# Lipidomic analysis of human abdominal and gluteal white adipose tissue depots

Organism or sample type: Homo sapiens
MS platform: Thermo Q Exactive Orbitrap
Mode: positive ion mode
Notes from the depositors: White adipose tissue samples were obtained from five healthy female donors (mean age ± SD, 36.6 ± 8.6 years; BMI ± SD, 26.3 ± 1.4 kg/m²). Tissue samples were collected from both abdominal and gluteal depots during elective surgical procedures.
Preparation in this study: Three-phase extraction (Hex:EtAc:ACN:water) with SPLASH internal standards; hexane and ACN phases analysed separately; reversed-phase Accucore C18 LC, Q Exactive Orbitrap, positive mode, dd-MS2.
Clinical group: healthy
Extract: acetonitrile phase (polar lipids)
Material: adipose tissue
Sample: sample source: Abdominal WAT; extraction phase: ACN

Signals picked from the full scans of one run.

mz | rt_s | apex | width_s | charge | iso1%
761.222 | 1494 | 4.6e4 | 45 | - | -
532.883 | 1494 | 4.5e4 | 29 | - | -
714.471 | 1497 | 5.9e4 | 122 | - | -
267.232 | 1497 | 4.9e4 | 77 | - | -
481.285 | 1497 | 4.8e4 | 109 | - | -
341.094 | 1499 | 5.0e4 | 85 | - | -
684.614 | 1499 | 4.9e4 | 16 | - | -
657.587 | 1499 | 4.7e4 | 35 | - | -
446.349 | 1502 | 4.9e4 | 16 | - | -
432.919 | 1505 | 5.7e4 | 133 | - | -
643.836 | 1505 | 5.2e4 | 50 | - | -
312.254 | 1505 | 5.2e4 | 27 | - | -
311.295 | 1505 | 4.3e4 | 40 | - | -
478.928 | 1507 | 5.0e4 | 11 | - | -
409.273 | 1507 | 4.4e4 | 27 | - | -
770.853 | 1510 | 2.3e5 | 641 | - | -
294.241 | 1510 | 6.0e4 | 305 | - | -
329.361 | 1510 | 4.8e4 | 88 | - | -
385.211 | 1510 | 4.7e4 | 32 | - | -
409.373 | 1510 | 4.4e4 | 29 | - | -
368.884 | 1513 | 4.8e4 | 21 | - | -
325.238 | 1513 | 4.4e4 | 58 | - | -
575.127 | 1513 | 4.1e4 | 16 | - | -
402.359 | 1515 | 5.0e4 | 27 | - | -
685.494 | 1515 | 4.6e4 | 27 | - | -
567.894 | 1518 | 8.2e4 | 652 | - | -
415.107 | 1518 | 5.1e4 | 66 | - | -
675.416 | 1521 | 4.4e4 | 13 | - | -
896.798 | 1523 | 9.7e4 | 279 | - | -
270.215 | 1526 | 5.5e4 | 162 | - | -
270.316 | 1526 | 4.9e4 | 50 | - | -
810.719 | 1529 | 5.9e4 | 35 | - | -
696.579 | 1529 | 5.1e4 | 53 | - | -
908.793 | 1529 | 4.7e4 | 29 | - | -
296.231 | 1529 | 4.3e4 | 27 | - | -
703.868 | 1531 | 5.2e4 | 40 | - | -
489.877 | 1534 | 6.2e4 | 157 | - | -
281.212 | 1534 | 5.0e4 | 88 | - | -
353.231 | 1534 | 5.0e4 | 11 | - | -
283.153 | 1534 | 4.6e4 | 16 | - | -
683.603 | 1534 | 4.6e4 | 13 | - | -
974.816 | 1537 | 5.6e4 | 77 | - | -
820.740 | 1537 | 5.2e4 | 32 | - | -
726.624 | 1537 | 5.0e4 | 29 | - | -
906.828 | 1539 | 8.4e4 | 159 | - | -
964.786 | 1539 | 6.9e4 | 295 | - | -
436.859 | 1539 | 5.6e4 | 181 | - | -
464.913 | 1539 | 5.6e4 | 117 | - | -
325.238 | 1539 | 5.2e4 | 48 | - | -
886.768 | 1542 | 5.7e4 | 103 | - | -
418.349 | 1542 | 4.9e4 | 42 | - | -
409.373 | 1542 | 4.5e4 | 69 | - | -
267.121 | 1545 | 4.6e4 | 19 | - | -
269.137 | 1545 | 4.4e4 | 45 | - | -
450.897 | 1547 | 5.5e4 | 125 | - | -
888.767 | 1547 | 5.2e4 | 37 | - | -
833.242 | 1547 | 5.1e4 | 93 | - | -
874.788 | 1547 | 4.7e4 | 21 | - | -
553.415 | 1550 | 5.2e4 | 48 | - | -
329.160 | 1552 | 5.3e4 | 61 | - | -
657.587 | 1552 | 5.3e4 | 45 | - | -
670.563 | 1552 | 5.2e4 | 72 | - | -
456.318 | 1552 | 4.6e4 | 37 | - | -
558.511 | 1552 | 4.6e4 | 48 | - | -
845.802 | 1555 | 7.5e4 | 359 | - | -
633.808 | 1555 | 5.6e4 | 74 | - | -
557.865 | 1555 | 5.5e4 | 127 | - | -
476.331 | 1558 | 5.2e4 | 106 | - | -
516.391 | 1558 | 5.0e4 | 53 | - | -
299.147 | 1558 | 4.9e4 | 24 | - | -
509.389 | 1558 | 4.7e4 | 32 | - | -
838.840 | 1560 | 1.6e5 | 569 | - | -
830.809 | 1560 | 5.3e4 | 194 | - | -
390.323 | 1560 | 4.2e4 | 42 | - | -
542.929 | 1563 | 6.9e4 | 194 | - | -
457.276 | 1563 | 5.1e4 | 48 | - | -
296.231 | 1563 | 4.5e4 | 27 | - | -
624.932 | 1563 | 4.3e4 | 29 | - | -
408.918 | 1566 | 5.0e4 | 24 | - | -
396.908 | 1568 | 4.5e4 | 40 | - | -
762.821 | 1571 | 8.5e4 | 529 | - | -
810.753 | 1571 | 5.3e4 | 24 | - | -
582.863 | 1571 | 4.6e4 | 32 | - | -
289.178 | 1574 | 6.6e4 | 242 | - | -
803.544 | 1574 | 4.6e4 | 16 | - | -
392.937 | 1576 | 5.4e4 | 106 | - | -
413.238 | 1576 | 4.7e4 | 42 | - | -
820.779 | 1579 | 6.8e4 | 80 | - | -
276.879 | 1582 | 4.8e4 | 11 | - | -
269.137 | 1582 | 4.4e4 | 19 | - | -
357.204 | 1584 | 5.1e4 | 50 | - | -
416.375 | 1584 | 4.7e4 | 66 | - | -
746.565 | 1584 | 4.4e4 | 19 | - | -
585.478 | 1587 | 5.7e4 | 40 | - | -
352.985 | 1587 | 5.5e4 | 204 | - | -
325.201 | 1587 | 4.6e4 | 19 | - | -
714.472 | 1592 | 6.1e4 | 16 | - | -
548.348 | 1592 | 4.9e4 | 53 | - | -
252.204 | 1592 | 4.4e4 | 24 | - | -
341.269 | 1592 | 4.1e4 | 29 | - | -
298.246 | 1595 | 4.6e4 | 40 | - | -
852.732 | 1600 | 6.8e4 | 61 | - | -
810.719 | 1600 | 6.4e4 | 58 | - | -
670.563 | 1600 | 6.2e4 | 109 | - | -
325.238 | 1600 | 4.0e4 | 19 | - | -
347.316 | 1603 | 5.1e4 | 66 | - | -
476.331 | 1606 | 5.5e4 | 37 | - | -
270.316 | 1608 | 5.0e4 | 32 | - | -
300.217 | 1608 | 4.6e4 | 58 | - | -
351.253 | 1608 | 4.0e4 | 21 | - | -
267.232 | 1611 | 5.1e4 | 27 | - | -
415.212 | 1611 | 4.4e4 | 32 | - | -
325.201 | 1616 | 5.5e4 | 32 | - | -
359.859 | 1619 | 8.0e4 | 433 | - | -
774.275 | 1619 | 7.3e4 | 127 | - | -
601.472 | 1619 | 7.0e4 | 284 | - | -
391.342 | 1619 | 5.2e4 | 34 | - | -
648.464 | 1621 | 8.8e4 | 669 | - | -
687.444 | 1621 | 6.8e4 | 114 | - | -
833.243 | 1621 | 5.8e4 | 106 | - | -
518.370 | 1621 | 5.6e4 | 16 | - | -
638.310 | 1624 | 7.5e4 | 454 | - | -
627.238 | 1624 | 6.1e4 | 159 | - | -
761.222 | 1624 | 5.8e4 | 130 | - | -
407.280 | 1624 | 4.4e4 | 40 | - | -
325.293 | 1627 | 2.3e5 | 13 | - | -
341.094 | 1627 | 7.0e4 | 226 | - | -
480.370 | 1627 | 5.3e4 | 34 | - | -
311.127 | 1629 | 7.9e4 | 404 | - | -
684.614 | 1629 | 5.1e4 | 58 | - | -
502.411 | 1629 | 4.8e4 | 32 | - | -
549.508 | 1632 | 2.6e5 | 417 | - | -
256.264 | 1632 | 1.6e5 | 1043 | - | -
288.956 | 1632 | 1.0e5 | 372 | - | -
270.316 | 1632 | 6.2e4 | 32 | - | -
409.373 | 1632 | 5.3e4 | 24 | - | -
637.307 | 1635 | 2.0e5 | 613 | - | -
404.302 | 1635 | 8.4e4 | 1170 | - | -
282.280 | 1635 | 7.3e4 | 582 | - | -
699.598 | 1635 | 7.1e4 | 212 | - | -
894.811 | 1635 | 6.2e4 | 183 | - | -
907.780 | 1635 | 5.9e4 | 95 | - | -
908.793 | 1635 | 5.6e4 | 66 | - | -
902.819 | 1635 | 4.9e4 | 42 | - | -
683.603 | 1635 | 4.9e4 | 50 | - | -
381.342 | 1635 | 4.4e4 | 45 | - | -
566.572 | 1637 | 7.2e4 | 356 | - | -
291.872 | 1637 | 6.9e4 | 151 | - | -
855.743 | 1637 | 6.6e4 | 93 | - | -
531.409 | 1637 | 6.1e4 | 204 | - | -
415.107 | 1637 | 5.8e4 | 90 | - | -
555.791 | 1637 | 5.6e4 | 26 | - | -
261.243 | 1637 | 5.3e4 | 26 | - | -
389.269 | 1637 | 5.2e4 | 77 | - | -
405.264 | 1637 | 4.8e4 | 19 | - | -
263.082 | 1640 | 8.2e4 | 467 | - | -
476.331 | 1640 | 5.6e4 | 21 | - | -
349.237 | 1640 | 4.4e4 | 27 | - | -
532.386 | 1640 | 4.1e4 | 16 | - | -
427.847 | 1643 | 1.3e5 | 621 | - | -
265.180 | 1643 | 1.1e5 | 1267 | - | -
714.471 | 1643 | 5.5e4 | 56 | - | -
304.249 | 1643 | 5.1e4 | 61 | - | -
528.772 | 1643 | 4.9e4 | 64 | - | -
267.121 | 1643 | 4.6e4 | 26 | - | -
332.840 | 1645 | 6.6e4 | 196 | - | -
271.116 | 1645 | 5.6e4 | 130 | - | -
404.822 | 1645 | 5.4e4 | 26 | - | -
312.254 | 1645 | 5.0e4 | 58 | - | -
341.269 | 1645 | 4.9e4 | 34 | - | -
293.869 | 1645 | 4.3e4 | 16 | - | -
697.364 | 1648 | 5.3e4 | 32 | - | -
281.843 | 1648 | 5.2e4 | 24 | - | -
289.274 | 1651 | 1.1e5 | 906 | - | -
497.832 | 1651 | 8.5e4 | 547 | - | -
371.885 | 1651 | 6.5e4 | 425 | - | -
305.173 | 1651 | 4.2e4 | 26 | - | -
557.446 | 1653 | 8.9e4 | 869 | - | -
334.837 | 1653 | 6.6e4 | 180 | - | -
358.201 | 1653 | 5.7e4 | 24 | - | -
329.361 | 1653 | 5.3e4 | 119 | - | -
460.784 | 1653 | 4.9e4 | 24 | - | -
464.895 | 1653 | 4.8e4 | 32 | - | -
596.759 | 1653 | 4.6e4 | 40 | - | -
886.767 | 1653 | 4.6e4 | 16 | - | -
537.396 | 1656 | 6.3e4 | 56 | - | -
454.867 | 1656 | 5.3e4 | 24 | - | -
298.246 | 1656 | 5.2e4 | 72 | - | -
298.203 | 1656 | 4.8e4 | 19 | - | -
328.257 | 1659 | 5.3e4 | 72 | - | -
399.348 | 1659 | 4.9e4 | 61 | - | -
251.001 | 1661 | 2.6e5 | 691 | - | -
372.320 | 1661 | 2.2e5 | 675 | - | -
433.332 | 1661 | 1.4e5 | 478 | - | -
301.901 | 1661 | 9.0e4 | 837 | - | -
874.787 | 1661 | 7.2e4 | 80 | - | -
392.796 | 1661 | 6.2e4 | 85 | - | -
577.520 | 1661 | 5.5e4 | 37 | - | -
264.853 | 1661 | 5.4e4 | 95 | - | -
317.306 | 1661 | 5.1e4 | 109 | - | -
